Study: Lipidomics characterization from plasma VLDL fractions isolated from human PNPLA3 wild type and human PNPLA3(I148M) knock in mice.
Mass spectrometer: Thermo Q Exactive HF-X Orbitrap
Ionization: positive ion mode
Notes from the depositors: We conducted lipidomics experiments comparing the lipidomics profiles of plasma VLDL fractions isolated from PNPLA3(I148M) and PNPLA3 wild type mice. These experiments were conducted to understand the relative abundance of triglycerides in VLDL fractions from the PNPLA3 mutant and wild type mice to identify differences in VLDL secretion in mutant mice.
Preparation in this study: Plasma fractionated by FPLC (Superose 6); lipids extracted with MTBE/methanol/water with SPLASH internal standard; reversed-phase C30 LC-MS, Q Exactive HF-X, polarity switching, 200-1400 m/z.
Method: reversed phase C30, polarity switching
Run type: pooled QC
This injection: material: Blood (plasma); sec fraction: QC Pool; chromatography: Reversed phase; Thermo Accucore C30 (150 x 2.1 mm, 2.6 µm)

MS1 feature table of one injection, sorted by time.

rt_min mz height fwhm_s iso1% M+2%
22.79 229.194 5.7e5 4 - -
22.79 227.211 5.3e5 17 - -
22.79 967.880 5.1e5 46 71 -
22.79 1127.123 4.5e5 31 - -
22.79 526.501 4.1e5 9 - -
22.79 278.269 4.1e5 10 - -
22.79 225.054 3.4e5 5 - -
22.79 245.226 3.4e5 5 - -
22.79 549.537 3.3e5 9 - -
22.79 425.365 3.2e5 10 - -
22.79 1182.182 3.0e5 35 84 -
22.79 637.624 3.0e5 14 - -
22.79 257.160 3.0e5 7 - -
22.79 885.909 2.9e5 149 - -
22.79 384.347 2.9e5 8 - -
22.79 276.119 2.9e5 37 - -
22.79 806.814 2.8e5 44 - -
22.79 310.310 2.5e5 7 - -
22.79 360.180 2.5e5 6 - -
22.79 421.351 2.5e5 13 - -
22.79 453.325 2.3e5 11 - -
22.79 293.269 2.3e5 15 - -
22.79 299.273 2.2e5 4 - -
22.79 201.075 2.0e5 6 - -
22.79 207.149 1.8e5 3 - -
22.79 521.504 6.7e5 19 38 -
22.79 201.164 5.8e5 4 - -
22.79 638.626 5.7e5 64 39 -
22.79 565.536 5.6e5 7 40 -
22.79 231.093 5.5e5 10 - -
22.79 290.268 5.2e5 13 - -
22.79 437.360 4.9e5 10 - -
22.79 592.567 4.8e5 7 - -
22.79 621.600 4.7e5 56 59 -
22.79 554.532 4.5e5 6 - -
22.79 722.720 4.4e5 48 - -
22.79 757.790 4.3e5 13 - -
22.79 313.288 4.3e5 4 - -
22.79 723.511 4.0e5 7 51 -
22.79 658.651 3.6e5 5 - -
22.79 332.149 3.6e5 9 - -
22.79 481.443 3.6e5 9 - -
22.79 751.754 3.6e5 7 - -
22.79 420.332 3.4e5 10 - -
22.79 438.227 3.2e5 58 - -
22.79 713.655 3.2e5 12 - -
22.79 841.884 3.0e5 78 62 -
22.79 643.650 3.0e5 13 - -
22.79 633.631 2.9e5 49 - -
22.79 624.611 2.8e5 9 - -
22.79 313.996 2.6e5 112 - -
22.79 371.101 2.5e5 12 - -
22.79 789.786 2.4e5 6 - -
22.79 219.145 2.3e5 6 - -
22.79 718.726 2.2e5 3 - -
22.79 571.461 2.1e5 3 - -
22.80 273.257 5.8e5 6 - -
22.80 304.249 5.4e5 224 - -
22.80 336.325 4.0e5 11 - -
22.80 649.631 3.8e5 75 - -
22.80 702.731 3.3e5 73 - -
22.80 719.649 3.3e5 9 - -
22.80 279.158 3.3e5 14 - -
22.80 212.149 2.5e5 124 - -
22.80 568.548 2.5e5 5 - -
22.80 280.175 2.5e5 65 - -
22.80 787.783 2.4e5 7 - -
22.80 549.481 2.4e5 73 - -
22.80 869.915 2.3e5 80 - -
22.80 222.171 2.3e5 12 - -
22.80 226.174 2.0e5 24 - -
22.80 288.276 2.0e5 3 - -
22.81 1042.023 6.2e5 189 81 48
22.81 270.242 5.9e5 12 - -
22.81 392.287 5.4e5 7 - -
22.81 874.785 4.3e5 4 - -
22.81 219.086 3.2e5 11 - -
22.81 686.655 3.2e5 10 - -
22.81 244.165 3.2e5 244 - -
22.81 235.130 3.0e5 14 - -
22.81 1072.061 2.9e5 75 - -
22.81 577.512 2.8e5 22 - -
22.81 450.336 2.7e5 7 - -
22.81 494.477 2.7e5 23 - -
22.81 661.662 2.6e5 20 - -
22.81 248.187 2.5e5 22 - -
22.81 503.493 2.5e5 11 - -
22.81 527.435 2.4e5 3 - -
22.81 321.264 2.2e5 12 - -
22.81 542.426 2.2e5 7 - -
22.81 283.212 2.1e5 11 - -
22.81 446.342 2.0e5 5 - -
22.81 295.212 2.0e5 3 - -
22.81 240.170 1.9e5 47 - -
22.82 1019.951 5.4e5 6 85 45
22.82 411.351 5.4e5 249 - -
22.82 419.315 5.1e5 8 - -
22.82 605.600 2.4e5 24 - -
22.82 226.129 2.2e5 8 - -
22.82 531.524 2.0e5 8 - -
